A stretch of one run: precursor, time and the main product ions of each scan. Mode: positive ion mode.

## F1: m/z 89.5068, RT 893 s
77.9988;22,
82.9967;6,
87.0042;100

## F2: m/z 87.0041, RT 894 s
82.9955;29,
87.0039;100

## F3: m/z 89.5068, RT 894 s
77.9988;27,
82.9964;7,
86.0056;3,
87.0038;100

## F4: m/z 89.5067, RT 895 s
77.9987;18,
82.9965;5,
87.0042;100

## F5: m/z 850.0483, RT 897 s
183.9598;6,
227.9281;6,
237.0835;5,
254.9733;6,
291.9331;5,
297.9220;5,
340.9255;6,
360.9341;7,
401.0445;6,
469.9537;5,
523.9489;6,
543.9485;6,
563.9515;10,
675.9879;9,
751.2073;6,
808.0004;100,
809.0073;26,
850.0402;15

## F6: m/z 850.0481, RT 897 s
83.0211;8,
132.9872;10,
175.9885;12,
236.9604;11,
289.9315;8,
299.9305;12,
319.9356;11,
359.9490;8,
431.9577;8,
563.9648;11,
655.9767;8,
675.9896;20,
697.7543;9,
800.8233;8,
808.0001;100,
808.9939;16,
809.9990;15,
850.0450;44

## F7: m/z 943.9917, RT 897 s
206.1174;7,
330.9194;10,
511.7448;7,
529.6677;6,
561.3771;6,
566.2253;8,
738.7448;6,
743.9520;6,
785.6301;6,
825.2622;7,
826.3477;7,
833.6499;7,
844.0934;8,
854.5410;7,
855.7339;7,
864.9063;8,
893.8564;9,
943.9919;100

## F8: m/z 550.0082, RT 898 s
84.9600;6,
90.9492;6,
115.9598;44,
116.9654;6,
133.9703;11,
159.9659;8,
184.9504;7,
330.9679;7,
503.5082;7,
508.9732;13,
525.9971;12,
526.5006;18,
526.9963;90,
527.4892;49,
529.4917;16,
538.4981;100,
538.9999;25,
539.4987;19

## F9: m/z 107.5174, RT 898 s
77.0017;6,
77.9987;36,
81.9371;24,
81.9996;3,
82.9962;10,
86.0063;18,
87.0045;100,
90.9472;8,
95.0126;7,
96.0097;31,
99.9481;21,
100.9439;3

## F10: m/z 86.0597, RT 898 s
77.9983;21,
79.9440;7,
80.9432;6,
81.9370;20,
84.0444;18,
84.0783;11,
86.0599;100

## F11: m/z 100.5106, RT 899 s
77.9994;47,
78.9982;20,
80.0171;7,
81.9397;9,
82.9957;19,
83.0477;6,
85.0269;8,
87.0048;100,
88.0056;30,
88.0243;5,
89.0023;19,
89.0250;6,
90.9462;18,
96.0094;46,
97.0091;11,
97.9536;6,
98.0568;8,
98.9609;9

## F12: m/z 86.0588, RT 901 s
76.9992;2,
77.9997;15,
81.9345;3,
82.9956;6,
84.0440;20,
84.0795;7,
86.0599;100

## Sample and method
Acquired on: maXis 4G
Run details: method: maXis 4G LC-MS; run type: blank
Study: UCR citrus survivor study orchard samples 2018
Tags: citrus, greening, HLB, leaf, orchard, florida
